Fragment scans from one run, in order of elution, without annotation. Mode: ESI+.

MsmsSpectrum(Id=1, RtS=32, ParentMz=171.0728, mz=[81.0699, 120.0406, 125.0459, 137.0423, 137.9668, 140.0808, 142.0890, 147.0324, 152.9863, 153.0509, 157.0170, 161.0236], ab=[58, 85, 52, 62, 95, 48, 55, 100, 62, 50, 80, 75])

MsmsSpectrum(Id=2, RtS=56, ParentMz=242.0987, mz=[97.0577, 132.1216, 148.9887, 153.0481, 181.9673, 198.1100, 200.1682, 205.0101, 205.0406, 205.8896, 223.0651, 225.7730, 226.0573, 227.0954, 237.0342, 239.1650, 242.1004], ab=[6, 7, 6, 8, 10, 5, 5, 7, 7, 5, 8, 5, 7, 8, 8, 7, 100])

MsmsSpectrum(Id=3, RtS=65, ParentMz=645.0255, mz=[271.9205, 306.9648, 315.0712, 342.9370, 355.9455, 362.8402, 422.0291, 433.8817, 451.6569, 452.0307, 458.8236, 459.0215, 482.8153, 530.8430, 532.0007, 564.9619, 603.2190, 645.0158], ab=[41, 26, 26, 19, 22, 19, 23, 27, 43, 22, 25, 24, 23, 20, 30, 22, 19, 100])

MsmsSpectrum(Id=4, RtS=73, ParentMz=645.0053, mz=[81.0351, 263.9565, 268.1120, 269.0290, 330.8639, 393.8810, 399.1275, 399.8098, 461.3165, 481.3688, 492.4330, 497.5387, 545.0566, 551.1658, 565.3334, 572.2433, 602.0165, 622.0411], ab=[56, 71, 47, 69, 53, 67, 49, 38, 56, 58, 47, 44, 42, 49, 67, 49, 100, 60])

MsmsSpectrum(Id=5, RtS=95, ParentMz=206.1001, mz=[118.0631, 141.0223, 143.0707, 144.0777, 146.0590, 170.0534, 188.0691, 189.0742], ab=[10, 4, 6, 6, 27, 5, 100, 5])

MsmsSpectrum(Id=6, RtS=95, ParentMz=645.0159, mz=[115.0629, 220.9733, 291.9224, 292.0679, 331.2146, 348.1537, 399.0672, 433.0779, 460.1620, 461.8670, 490.3796, 505.7670, 507.7187, 543.4659, 608.7865, 628.0445, 642.7769, 645.0094], ab=[36, 51, 59, 36, 43, 42, 38, 43, 36, 51, 53, 43, 51, 64, 49, 49, 55, 100])

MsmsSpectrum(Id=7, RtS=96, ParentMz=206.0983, mz=[118.0635, 132.0819, 142.0634, 144.0818, 146.0596, 159.0886, 160.0767, 160.1015, 188.0699, 189.0738], ab=[4, 9, 7, 19, 28, 7, 4, 6, 100, 5])

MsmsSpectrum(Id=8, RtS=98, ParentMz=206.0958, mz=[118.0663, 144.0802, 146.0595, 147.0624, 159.0875, 188.0699, 189.0731, 206.0982], ab=[10, 6, 31, 6, 7, 100, 13, 6])

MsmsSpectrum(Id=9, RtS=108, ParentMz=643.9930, mz=[138.0548, 186.0736, 239.0019, 268.9274, 269.9402, 317.1871, 355.9497, 370.9229, 422.1135, 465.0513, 477.9805, 482.1943, 517.8356, 527.5552, 602.0320, 620.8303, 638.0424, 641.5633], ab=[66, 73, 64, 48, 50, 50, 55, 66, 70, 50, 50, 64, 55, 100, 93, 98, 52, 59])

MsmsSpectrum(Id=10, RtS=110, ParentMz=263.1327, mz=[147.1127, 158.0940, 176.1106, 229.0642, 261.0555, 261.1323], ab=[5, 4, 4, 5, 5, 100])

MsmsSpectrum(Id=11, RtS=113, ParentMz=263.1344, mz=[261.1302, 263.1358], ab=[100, 30])

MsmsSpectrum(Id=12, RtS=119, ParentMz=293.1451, mz=[86.0961, 116.0689, 153.1111, 161.0532, 173.0878, 177.1258, 183.1140, 199.1204, 202.1230, 217.1008, 236.8918, 247.1363, 259.0325, 270.0247, 272.0534, 274.1367, 281.9104, 293.1466], ab=[7, 8, 7, 11, 10, 7, 8, 10, 9, 7, 15, 7, 11, 10, 11, 9, 8, 100])

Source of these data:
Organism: Homo sapiens
MS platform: maXis
Study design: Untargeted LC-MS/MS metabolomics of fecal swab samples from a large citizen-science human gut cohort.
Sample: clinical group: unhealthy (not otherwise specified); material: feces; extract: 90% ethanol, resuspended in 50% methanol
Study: AmericanGut3K dataset
